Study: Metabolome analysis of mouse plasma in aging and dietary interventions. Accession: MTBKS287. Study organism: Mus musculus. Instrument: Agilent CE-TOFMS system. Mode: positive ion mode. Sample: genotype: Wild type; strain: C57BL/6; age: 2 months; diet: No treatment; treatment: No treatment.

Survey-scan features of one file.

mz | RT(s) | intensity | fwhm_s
66.564 | 1060 | 4.5e3 | 5
66.253 | 1061 | 7.4e3 | 6
165.015 | 1061 | 2.7e3 | 3
66.277 | 1061 | 7.0e3 | 4
129.029 | 1062 | 1.2e4 | 23
182.038 | 1062 | 2.9e3 | 6
66.168 | 1063 | 1.2e4 | 4
66.319 | 1063 | 6.6e3 | 7
129.033 | 1063 | 1.2e4 | 16
137.032 | 1063 | 2.5e3 | 79
64.984 | 1064 | 2.8e3 | 9
67.351 | 1064 | 2.6e3 | 4
67.021 | 1065 | 3.0e3 | 6
311.260 | 1066 | 4.2e3 | 7
68.019 | 1067 | 3.7e3 | 17
385.298 | 1067 | 2.2e3 | 9
66.296 | 1067 | 6.8e3 | 9
66.427 | 1069 | 5.8e3 | 5
162.991 | 1069 | 4.3e3 | 29
487.358 | 1069 | 2.6e3 | 7
183.215 | 1069 | 2.3e3 | 7
69.000 | 1070 | 4.9e3 | 7
134.044 | 1071 | 6.8e3 | 8
66.587 | 1071 | 4.6e3 | 7
162.995 | 1071 | 4.0e3 | 6
65.790 | 1071 | 1.2e4 | 3
144.104 | 1071 | 9.0e3 | 7
166.075 | 1071 | 2.5e3 | 4
116.996 | 1072 | 5.2e3 | 13
66.822 | 1072 | 3.7e3 | 14
66.879 | 1072 | 3.5e3 | 4
66.181 | 1073 | 1.2e4 | 7
66.352 | 1073 | 6.3e3 | 6
66.936 | 1073 | 3.2e3 | 13
66.973 | 1073 | 3.1e3 | 5
182.038 | 1073 | 2.9e3 | 12
66.761 | 1073 | 3.8e3 | 7
66.851 | 1074 | 3.6e3 | 9
118.087 | 1075 | 6.3e3 | 7
66.912 | 1075 | 3.3e3 | 9
68.020 | 1076 | 4.0e3 | 6
83.149 | 1077 | 2.3e3 | 11
311.260 | 1079 | 3.9e3 | 4
267.228 | 1080 | 2.3e3 | 16
66.160 | 1081 | 1.3e4 | 8
377.329 | 1081 | 3.1e3 | 1069
214.050 | 1081 | 8.1e3 | 7
183.215 | 1081 | 2.4e3 | 8
385.298 | 1081 | 2.2e3 | 9
65.949 | 1082 | 9.3e3 | 5
101.010 | 1083 | 3.0e3 | 21
66.531 | 1085 | 4.8e3 | 6
66.983 | 1085 | 3.3e3 | 9
64.019 | 1085 | 2.5e3 | 15
66.559 | 1085 | 4.7e3 | 4
107.069 | 1086 | 3.9e3 | 7
413.323 | 1086 | 3.6e3 | 146
151.094 | 1087 | 4.9e3 | 48
65.921 | 1088 | 9.7e3 | 9
68.067 | 1089 | 2.7e3 | 5
162.995 | 1089 | 3.5e3 | 11
67.446 | 1091 | 2.3e3 | 6
65.827 | 1092 | 1.2e4 | 5
66.253 | 1092 | 7.6e3 | 7
97.171 | 1092 | 7.3e3 | 92
68.019 | 1092 | 3.8e3 | 13
182.033 | 1092 | 3.2e3 | 17
83.149 | 1092 | 2.4e3 | 36
166.060 | 1093 | 2.5e3 | 9
66.380 | 1093 | 6.1e3 | 5
93.050 | 1094 | 3.9e3 | 36
66.667 | 1095 | 4.2e3 | 5
67.295 | 1095 | 2.6e3 | 6
107.072 | 1095 | 3.4e3 | 7
67.162 | 1095 | 3.4e3 | 6
64.984 | 1095 | 2.6e3 | 8
64.928 | 1096 | 2.2e3 | 6
267.228 | 1096 | 2.2e3 | 15
487.365 | 1097 | 2.8e3 | 5
162.990 | 1099 | 4.1e3 | 5
182.033 | 1100 | 2.7e3 | 3
116.996 | 1101 | 4.3e3 | 9
162.995 | 1102 | 3.3e3 | 4
64.020 | 1102 | 2.4e3 | 23
66.663 | 1103 | 4.3e3 | 8
166.059 | 1103 | 3.1e3 | 11
66.024 | 1103 | 8.4e3 | 5
66.832 | 1104 | 3.4e3 | 9
297.239 | 1104 | 2.9e3 | 7
165.007 | 1104 | 2.8e3 | 10
66.160 | 1105 | 1.3e4 | 8
67.025 | 1105 | 3.1e3 | 9
67.403 | 1105 | 2.4e3 | 7
68.076 | 1106 | 2.2e3 | 7
64.914 | 1107 | 2.2e3 | 7
67.342 | 1107 | 2.4e3 | 3
68.024 | 1109 | 3.9e3 | 11
101.009 | 1109 | 2.6e3 | 16
64.016 | 1109 | 2.3e3 | 9
297.245 | 1109 | 2.3e3 | 9
93.053 | 1110 | 3.9e3 | 20
413.323 | 1110 | 3.6e3 | 22
66.460 | 1111 | 5.4e3 | 5
204.032 | 1111 | 3.2e3 | 6
135.024 | 1111 | 3.6e3 | 7
129.033 | 1113 | 1.1e4 | 3
125.039 | 1114 | 2.9e3 | 123
101.013 | 1114 | 2.7e3 | 3
68.018 | 1115 | 3.8e3 | 5
251.073 | 1117 | 2.5e3 | 62
197.229 | 1119 | 2.2e3 | 36
355.281 | 1119 | 6.2e3 | 124
68.022 | 1119 | 4.1e3 | 22
205.080 | 1119 | 2.9e3 | 8
201.112 | 1119 | 2.4e3 | 14
297.245 | 1119 | 2.4e3 | 11
132.066 | 1120 | 8.0e3 | 7
101.009 | 1120 | 2.7e3 | 11
385.298 | 1120 | 2.2e3 | 17
165.008 | 1121 | 2.9e3 | 9
197.229 | 1121 | 2.2e3 | 36
64.016 | 1121 | 2.3e3 | 5
116.996 | 1122 | 4.9e3 | 15
65.846 | 1123 | 1.1e4 | 3
107.069 | 1124 | 3.4e3 | 11
385.291 | 1125 | 2.4e3 | 5
67.285 | 1125 | 2.6e3 | 9
51.106 | 1125 | 2.3e3 | 69
97.172 | 1127 | 3.6e3 | 21
117.010 | 1127 | 2.7e3 | 3
116.986 | 1128 | 4.6e3 | 4
66.997 | 1128 | 3.1e3 | 6
429.319 | 1128 | 2.5e3 | 91
197.224 | 1128 | 2.3e3 | 14
66.950 | 1129 | 3.1e3 | 4
267.234 | 1129 | 2.2e3 | 13
66.181 | 1130 | 1.2e4 | 5
66.568 | 1130 | 4.8e3 | 5
55.037 | 1131 | 1.0e4 | 5
135.028 | 1131 | 3.7e3 | 17
64.936 | 1132 | 2.3e3 | 7
307.086 | 1133 | 4.2e3 | 8
385.291 | 1135 | 2.4e3 | 7
93.050 | 1135 | 4.5e3 | 53
66.160 | 1136 | 1.3e4 | 11
65.869 | 1137 | 1.1e4 | 4
66.474 | 1137 | 5.2e3 | 4
107.072 | 1137 | 3.5e3 | 15
64.020 | 1137 | 2.3e3 | 21
201.112 | 1138 | 2.2e3 | 27
68.997 | 1139 | 6.0e3 | 153
116.996 | 1139 | 5.3e3 | 26
162.990 | 1139 | 4.3e3 | 39
165.015 | 1141 | 2.8e3 | 7
66.733 | 1143 | 4.1e3 | 4
93.053 | 1144 | 3.9e3 | 7
68.022 | 1144 | 3.8e3 | 9
68.017 | 1145 | 4.5e3 | 15
425.213 | 1146 | 6.1e3 | 7
107.073 | 1146 | 3.3e3 | 8
151.094 | 1147 | 4.7e3 | 47
487.366 | 1147 | 3.0e3 | 5
297.245 | 1147 | 2.5e3 | 3
162.991 | 1147 | 4.5e3 | 13
135.024 | 1147 | 3.8e3 | 6
165.008 | 1148 | 3.0e3 | 23
107.069 | 1150 | 3.6e3 | 9
297.239 | 1150 | 2.6e3 | 8
135.028 | 1151 | 3.6e3 | 22
87.081 | 1151 | 2.5e3 | 41
385.291 | 1151 | 2.5e3 | 11
67.427 | 1153 | 2.4e3 | 3
129.033 | 1154 | 1.2e4 | 8
66.983 | 1154 | 3.1e3 | 9
116.986 | 1155 | 4.4e3 | 7
67.026 | 1155 | 3.2e3 | 6
65.963 | 1155 | 9.2e3 | 4
267.228 | 1155 | 2.4e3 | 10
165.015 | 1156 | 2.8e3 | 9
67.299 | 1156 | 2.7e3 | 6
66.733 | 1157 | 3.9e3 | 4
66.160 | 1157 | 1.3e4 | 13
66.945 | 1157 | 3.1e3 | 3
66.024 | 1159 | 8.6e3 | 7
311.254 | 1159 | 5.0e3 | 125
64.016 | 1159 | 2.5e3 | 9
67.295 | 1159 | 2.4e3 | 8
66.775 | 1161 | 3.8e3 | 6
116.996 | 1161 | 4.8e3 | 5
162.995 | 1161 | 4.1e3 | 14
101.009 | 1161 | 3.1e3 | 39
165.015 | 1161 | 2.8e3 | 10
164.984 | 1161 | 2.6e3 | 10
162.990 | 1162 | 3.8e3 | 6
107.069 | 1163 | 3.7e3 | 7
297.245 | 1163 | 2.9e3 | 17
161.059 | 1164 | 5.2e3 | 801
65.860 | 1165 | 1.1e4 | 7
66.479 | 1165 | 5.1e3 | 4
116.986 | 1165 | 3.9e3 | 5
67.162 | 1166 | 3.5e3 | 6
87.081 | 1166 | 2.8e3 | 85
66.437 | 1168 | 5.4e3 | 5
116.996 | 1169 | 5.0e3 | 4
223.102 | 1169 | 2.3e3 | 50
251.073 | 1170 | 2.6e3 | 58
64.980 | 1170 | 2.6e3 | 9
93.050 | 1171 | 3.9e3 | 15
67.455 | 1171 | 2.3e3 | 9
65.968 | 1173 | 8.9e3 | 5
66.945 | 1173 | 3.2e3 | 9
165.008 | 1173 | 2.8e3 | 3
487.358 | 1175 | 3.2e3 | 138
164.984 | 1176 | 2.3e3 | 6
165.014 | 1177 | 2.5e3 | 3
297.245 | 1177 | 2.5e3 | 6
93.053 | 1177 | 3.6e3 | 7
162.990 | 1178 | 3.8e3 | 12
107.069 | 1178 | 3.4e3 | 11
67.484 | 1179 | 2.4e3 | 4
66.841 | 1180 | 3.7e3 | 5
67.337 | 1180 | 2.5e3 | 7
83.149 | 1180 | 2.4e3 | 24
297.238 | 1181 | 2.7e3 | 15
107.072 | 1181 | 3.5e3 | 12
68.071 | 1181 | 2.6e3 | 11
197.224 | 1181 | 2.3e3 | 4
67.228 | 1182 | 2.9e3 | 5
267.228 | 1183 | 2.2e3 | 4
66.160 | 1184 | 1.3e4 | 35
93.053 | 1187 | 3.7e3 | 11
125.039 | 1187 | 3.0e3 | 203
66.634 | 1187 | 4.4e3 | 13
297.245 | 1188 | 2.5e3 | 7
67.427 | 1188 | 2.3e3 | 7
162.995 | 1189 | 3.9e3 | 22
97.171 | 1190 | 5.8e3 | 79
385.291 | 1190 | 2.4e3 | 23
107.069 | 1191 | 3.7e3 | 7
66.253 | 1192 | 7.3e3 | 7
135.028 | 1194 | 3.8e3 | 42
66.230 | 1195 | 7.9e3 | 15
116.996 | 1195 | 5.0e3 | 11
66.738 | 1195 | 3.8e3 | 8
107.073 | 1195 | 3.4e3 | 18
165.008 | 1195 | 3.1e3 | 21
165.058 | 1195 | 8.3e3 | 4
66.029 | 1196 | 8.7e3 | 6
67.167 | 1197 | 3.4e3 | 6
429.319 | 1197 | 2.3e3 | 79
297.245 | 1198 | 2.4e3 | 7
66.507 | 1199 | 5.0e3 | 7
116.986 | 1199 | 4.5e3 | 7
117.010 | 1199 | 2.8e3 | 7
183.211 | 1201 | 2.3e3 | 25
165.015 | 1202 | 2.5e3 | 11
67.242 | 1203 | 2.8e3 | 5
64.914 | 1203 | 2.3e3 | 4
297.239 | 1203 | 2.8e3 | 13
67.418 | 1203 | 2.4e3 | 9
66.723 | 1205 | 3.9e3 | 5
385.298 | 1206 | 2.5e3 | 13
83.149 | 1206 | 2.4e3 | 19
116.997 | 1207 | 5.1e3 | 8
66.822 | 1207 | 3.7e3 | 13
64.975 | 1207 | 2.6e3 | 6
165.063 | 1208 | 8.0e3 | 19
162.991 | 1208 | 4.2e3 | 27
66.907 | 1208 | 3.2e3 | 5
66.258 | 1209 | 7.5e3 | 8
297.245 | 1209 | 2.6e3 | 9
67.162 | 1210 | 3.5e3 | 5
66.662 | 1211 | 4.1e3 | 4
66.945 | 1211 | 3.0e3 | 9
201.112 | 1211 | 2.3e3 | 15
276.120 | 1211 | 6.1e3 | 8
165.008 | 1211 | 2.6e3 | 5
66.714 | 1212 | 3.9e3 | 6
67.408 | 1212 | 2.4e3 | 5
65.874 | 1213 | 1.1e4 | 5
69.000 | 1213 | 4.9e3 | 5
66.841 | 1213 | 3.5e3 | 4
251.073 | 1213 | 2.7e3 | 22
66.573 | 1213 | 4.5e3 | 5
223.108 | 1213 | 2.3e3 | 5
107.069 | 1215 | 3.5e3 | 7
297.238 | 1215 | 2.6e3 | 4
66.728 | 1216 | 3.8e3 | 4
66.747 | 1216 | 3.8e3 | 7
67.167 | 1216 | 3.5e3 | 7
162.995 | 1217 | 3.5e3 | 12
66.465 | 1217 | 5.2e3 | 7
117.010 | 1217 | 2.8e3 | 10
297.245 | 1218 | 2.4e3 | 15
67.030 | 1219 | 3.1e3 | 4
66.874 | 1221 | 3.3e3 | 4
68.018 | 1223 | 3.8e3 | 10
66.029 | 1223 | 8.6e3 | 7
97.203 | 1223 | 3.5e3 | 5
83.149 | 1223 | 2.5e3 | 12
101.009 | 1224 | 3.3e3 | 85
137.032 | 1224 | 3.0e3 | 263
84.961 | 1224 | 3.0e3 | 49
385.297 | 1224 | 2.2e3 | 9
66.253 | 1225 | 7.5e3 | 3
162.991 | 1225 | 4.4e3 | 4
93.053 | 1225 | 3.6e3 | 4
66.230 | 1225 | 8.0e3 | 10
135.028 | 1225 | 3.7e3 | 28
487.358 | 1225 | 3.0e3 | 44
165.008 | 1228 | 3.2e3 | 13
64.872 | 1228 | 2.2e3 | 7
152.130 | 1229 | 3.1e3 | 1424
223.108 | 1229 | 2.2e3 | 9
66.160 | 1230 | 1.3e4 | 11
385.290 | 1232 | 2.4e3 | 5
65.996 | 1233 | 8.7e3 | 11
66.662 | 1233 | 4.2e3 | 7
116.986 | 1233 | 4.4e3 | 3
164.096 | 1235 | 2.2e3 | 5
66.644 | 1236 | 4.2e3 | 5
107.072 | 1236 | 3.5e3 | 24
183.211 | 1237 | 2.4e3 | 41
65.949 | 1237 | 9.1e3 | 9
68.997 | 1237 | 5.3e3 | 23
65.972 | 1238 | 8.7e3 | 7
66.978 | 1238 | 3.0e3 | 7
297.238 | 1238 | 2.5e3 | 9
165.021 | 1238 | 2.4e3 | 6
201.112 | 1239 | 2.4e3 | 17
66.803 | 1239 | 3.9e3 | 6
64.018 | 1239 | 2.6e3 | 55
66.019 | 1240 | 8.3e3 | 7
66.596 | 1240 | 4.6e3 | 9
66.413 | 1241 | 5.7e3 | 3
67.002 | 1241 | 3.0e3 | 5
251.079 | 1241 | 2.2e3 | 7
311.254 | 1241 | 4.8e3 | 66
66.846 | 1242 | 3.5e3 | 7
129.033 | 1243 | 1.2e4 | 15
161.054 | 1243 | 4.9e3 | 4
83.149 | 1243 | 2.4e3 | 15
67.469 | 1244 | 2.3e3 | 4
66.568 | 1246 | 4.6e3 | 6
107.069 | 1247 | 3.7e3 | 13
162.995 | 1247 | 3.6e3 | 6
162.990 | 1249 | 4.5e3 | 23
116.986 | 1249 | 4.8e3 | 5
84.959 | 1249 | 2.7e3 | 7
413.323 | 1250 | 3.7e3 | 237
67.441 | 1250 | 2.2e3 | 5
66.498 | 1251 | 5.1e3 | 7
65.790 | 1251 | 1.3e4 | 6
107.072 | 1253 | 3.4e3 | 14
267.234 | 1253 | 2.3e3 | 23
66.841 | 1255 | 3.5e3 | 5
297.238 | 1255 | 2.8e3 | 5
68.075 | 1255 | 2.6e3 | 5
153.007 | 1257 | 7.1e3 | 877
134.997 | 1257 | 6.6e3 | 717
66.333 | 1257 | 6.4e3 | 4
219.054 | 1257 | 4.8e3 | 369
84.962 | 1257 | 3.2e3 | 69
67.342 | 1257 | 2.5e3 | 6
166.066 | 1257 | 2.3e3 | 41
151.094 | 1258 | 5.3e3 | 137
297.245 | 1258 | 2.4e3 | 13
385.297 | 1259 | 2.3e3 | 7
68.997 | 1259 | 5.8e3 | 52
66.160 | 1261 | 1.3e4 | 7
182.033 | 1261 | 2.9e3 | 7
64.020 | 1261 | 2.7e3 | 14
66.893 | 1262 | 3.4e3 | 6
64.989 | 1262 | 2.8e3 | 7
267.228 | 1263 | 2.4e3 | 12
385.291 | 1263 | 2.3e3 | 13
83.149 | 1263 | 2.6e3 | 10
165.063 | 1264 | 9.6e3 | 341
116.996 | 1264 | 5.6e3 | 11
311.260 | 1264 | 4.3e3 | 6
162.995 | 1264 | 3.9e3 | 10
203.078 | 1264 | 3.4e3 | 301
201.112 | 1264 | 2.3e3 | 13
135.028 | 1265 | 4.9e3 | 124
101.009 | 1265 | 3.1e3 | 6
182.038 | 1265 | 3.0e3 | 36
165.008 | 1265 | 2.9e3 | 21
66.024 | 1265 | 8.5e3 | 13
129.033 | 1267 | 1.3e4 | 13
93.053 | 1267 | 3.5e3 | 5
66.380 | 1267 | 5.9e3 | 9
297.238 | 1270 | 2.7e3 | 7
107.069 | 1271 | 3.3e3 | 8
66.160 | 1272 | 1.2e4 | 7
125.043 | 1273 | 2.5e3 | 7
67.162 | 1274 | 3.3e3 | 6
162.990 | 1275 | 4.6e3 | 15
64.975 | 1275 | 2.7e3 | 11
64.016 | 1275 | 2.5e3 | 6
64.932 | 1275 | 2.3e3 | 12
